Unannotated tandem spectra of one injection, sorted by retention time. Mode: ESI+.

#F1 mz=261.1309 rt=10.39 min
261.1299, 100
234.1583, 3
217.1653, 10
190.1106, 7
184.0981, 13
181.0746, 4
175.0986, 3

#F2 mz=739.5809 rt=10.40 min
326.1594, 4
309.1526, 20
308.1491, 100
306.1335, 14
290.1379, 13
288.1181, 4
280.1564, 8
263.1512, 3
262.1429, 13
251.0876, 3
244.1329, 6
234.1475, 4
216.1361, 3

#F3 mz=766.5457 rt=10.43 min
766.5457, 100
763.6940, 4
694.9865, 5
524.3150, 17
510.3123, 4
482.4237, 4
419.2809, 5
392.4291, 5
324.3015, 5
313.1017, 5
287.2026, 4
267.2599, 4
224.0215, 4
211.0629, 5

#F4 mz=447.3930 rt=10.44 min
445.3434, 96
445.2403, 62
422.3801, 66
358.3048, 53
345.1896, 73
323.1758, 78
311.2829, 56
288.2823, 60
276.1874, 78
219.2060, 65
217.2066, 63
217.1077, 90
175.0068, 100
169.9894, 75

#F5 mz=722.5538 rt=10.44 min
551.3212, 32
363.2379, 19
326.1659, 35
309.1533, 45
308.1485, 100
290.1377, 32
262.1431, 29
260.1290, 19
250.1404, 28
244.1339, 33
242.1162, 17
234.1472, 24
208.1376, 23
192.0642, 17

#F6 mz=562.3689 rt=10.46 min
562.3680, 100
559.5165, 5
548.9802, 3
546.4127, 3
530.3745, 4
450.2814, 3
449.2955, 11
399.2988, 4
395.2797, 3
325.2727, 3
311.3178, 4
310.3146, 12
282.2750, 7
211.2118, 2

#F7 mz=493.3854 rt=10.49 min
493.3886, 77
491.4404, 4
432.2386, 4
408.9432, 4
406.3346, 3
382.2615, 15
381.2634, 100
363.2432, 5
363.1812, 4
355.2509, 5
329.2337, 4
269.1338, 21
241.1365, 9
210.1515, 4

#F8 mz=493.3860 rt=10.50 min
493.3856, 100
439.8011, 3
382.2650, 36
381.2600, 85
376.3002, 3
337.8151, 3
273.2538, 3
270.1460, 3
269.1370, 35
261.2261, 3
254.0720, 3
253.0460, 3
223.1239, 7

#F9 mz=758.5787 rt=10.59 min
756.7203, 24
756.5280, 28
641.5335, 16
611.3990, 14
572.3967, 16
537.4922, 15
416.2456, 14
405.3264, 18
355.2482, 14
308.2980, 16
265.1081, 14
204.0861, 100
186.0777, 94
181.0501, 16

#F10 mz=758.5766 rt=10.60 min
756.5395, 5
615.5404, 3
308.2924, 4
205.0879, 15
204.0866, 100
187.0795, 4
186.1108, 4
186.0765, 55

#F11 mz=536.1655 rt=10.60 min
416.0386, 9
415.0338, 18
361.0297, 9
359.0354, 16
344.9779, 35
326.9698, 14
301.0575, 19
300.0606, 30
299.0644, 100
283.0311, 22
282.2799, 32
282.0501, 9
281.0521, 48
239.0918, 19

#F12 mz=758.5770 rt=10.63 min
758.5783, 3
537.4804, 4
311.0913, 3
295.0818, 6
283.2660, 3
205.0904, 12
204.0859, 100
187.0779, 5
186.0771, 41
168.0637, 6

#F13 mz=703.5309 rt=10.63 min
701.5693, 17
594.3906, 19
425.3220, 23
389.8671, 14
355.0768, 50
337.2337, 60
295.1884, 16
270.2612, 14
265.1772, 100
260.1309, 13
223.0644, 13
193.1181, 40
178.0947, 19
177.0892, 72

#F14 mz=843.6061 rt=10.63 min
843.5983, 100
839.7117, 14
826.0095, 13
783.6093, 16
783.5707, 21
782.5692, 15
781.5558, 40
780.5566, 20
761.6139, 22
671.5826, 13
265.8797, 15
234.0930, 13
203.1309, 15
173.1295, 18

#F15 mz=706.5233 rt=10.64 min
706.5231, 100
692.4893, 36
691.4821, 90
594.3935, 41
579.3566, 23
565.3394, 47
453.2170, 18
439.1977, 21
438.2886, 20
425.3191, 17
337.2338, 39
265.1785, 74
178.0827, 18
177.0896, 57

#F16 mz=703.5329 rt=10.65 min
623.6254, 22
594.3997, 34
581.4000, 21
579.3676, 35
425.3194, 27
355.0658, 40
354.2664, 22
337.2420, 84
266.1816, 45
265.1765, 100
264.2358, 22
255.2095, 25
193.1218, 66
177.0862, 87

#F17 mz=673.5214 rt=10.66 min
498.3945, 8
497.3777, 20
425.3251, 20
353.2635, 12
339.2496, 4
338.2381, 12
337.2350, 100
324.2307, 4
295.1616, 5
266.1802, 6
265.1755, 44
193.1223, 32
178.0925, 9
177.0876, 70

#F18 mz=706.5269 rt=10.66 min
706.5233, 100
704.4180, 17
703.5149, 12
692.4891, 36
691.4840, 24
594.3989, 56
565.3544, 27
565.3240, 18
550.4185, 21
454.2210, 14
337.2319, 18
327.0733, 23
267.2201, 13
265.1763, 25

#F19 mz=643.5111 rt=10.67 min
499.3759, 7
498.3880, 12
497.3852, 40
354.2665, 5
353.2648, 8
338.2360, 15
337.2337, 92
265.1761, 6
209.1509, 7
199.1493, 6
194.1228, 15
193.1204, 100
178.0927, 6
177.0885, 73

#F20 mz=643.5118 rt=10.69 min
513.2659, 5
498.3821, 12
497.3808, 32
412.2168, 6
338.2379, 13
337.2367, 86
297.2780, 11
265.1751, 11
209.1523, 9
194.1227, 5
193.1210, 74
179.1110, 5
178.0838, 7
177.0881, 100

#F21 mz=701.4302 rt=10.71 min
701.4354, 100
698.4414, 12
698.2550, 13
653.0137, 12
625.3998, 14
475.3078, 16
427.1490, 13
359.0237, 15
355.0752, 18
337.2382, 17
325.3099, 13
308.2853, 16
304.2156, 16
235.2184, 15

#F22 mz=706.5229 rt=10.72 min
706.5283, 100
704.4957, 26
691.4905, 39
595.4056, 14
594.4100, 32
580.3599, 15
579.3625, 28
578.3323, 11
566.3429, 16
565.3365, 19
482.2706, 14
453.2153, 12
439.2030, 11
418.2569, 16

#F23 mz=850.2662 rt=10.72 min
807.9875, 20
429.0887, 66
373.0771, 35
372.1029, 21
371.1011, 26
361.0363, 20
360.0309, 45
359.0268, 76
357.0724, 22
356.0693, 52
355.0685, 100
341.0183, 19
299.0651, 41
285.0093, 49

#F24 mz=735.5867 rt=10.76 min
735.5796, 23
651.5273, 11
623.4730, 14
577.4681, 12
522.3939, 15
521.3901, 49
409.2877, 17
392.2590, 32
391.2579, 100
363.2600, 12
297.1440, 13
280.1469, 12
279.1463, 11
252.1456, 15

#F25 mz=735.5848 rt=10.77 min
735.5806, 16
733.5236, 8
732.4233, 15
651.5214, 16
540.4316, 10
521.3928, 29
409.2717, 28
393.2661, 12
392.2593, 22
391.2606, 100
363.2683, 21
335.2697, 8
297.1520, 8
279.1336, 30

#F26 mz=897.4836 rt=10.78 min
879.5146, 7
732.4136, 8
676.3604, 18
675.3470, 49
622.3137, 10
620.2947, 34
619.2911, 58
565.2595, 8
564.2319, 24
563.2239, 100
471.2406, 17
415.1732, 25
310.1085, 6
297.1121, 7

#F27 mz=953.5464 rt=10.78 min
733.4235, 10
732.4071, 14
731.4769, 13
731.4222, 55
711.2794, 23
675.3503, 54
621.2905, 19
620.2905, 27
619.2961, 100
565.2348, 9
564.2390, 33
563.2260, 90
471.2429, 27
297.1058, 11

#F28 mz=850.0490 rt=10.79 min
809.0102, 23
808.0051, 100
696.0063, 17
583.9949, 15
504.3256, 13
463.3057, 11
429.0833, 19
373.0675, 16
360.0327, 17
359.0384, 18
357.0692, 15
356.0723, 18
355.0720, 37
299.0601, 28

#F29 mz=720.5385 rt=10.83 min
720.5347, 100
705.5206, 14
609.4267, 32
608.4214, 69
579.3679, 13
565.4171, 11
564.4280, 29
453.2263, 10
452.2929, 44
435.2672, 10
397.3130, 11
308.2973, 10
279.1396, 11
207.1367, 10

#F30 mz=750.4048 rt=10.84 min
748.5392, 6
735.4250, 3
713.3799, 3
712.3830, 10
711.3765, 26
710.3818, 52
709.3781, 100
693.3617, 4
691.4774, 13
565.3472, 5
408.3009, 5

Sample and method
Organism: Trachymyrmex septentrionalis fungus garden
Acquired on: maXis
Extract: dichloromethane/methanol
Method: C18 reversed phase, ESI, maXis Q-TOF
Material: fungus garden
Dataset: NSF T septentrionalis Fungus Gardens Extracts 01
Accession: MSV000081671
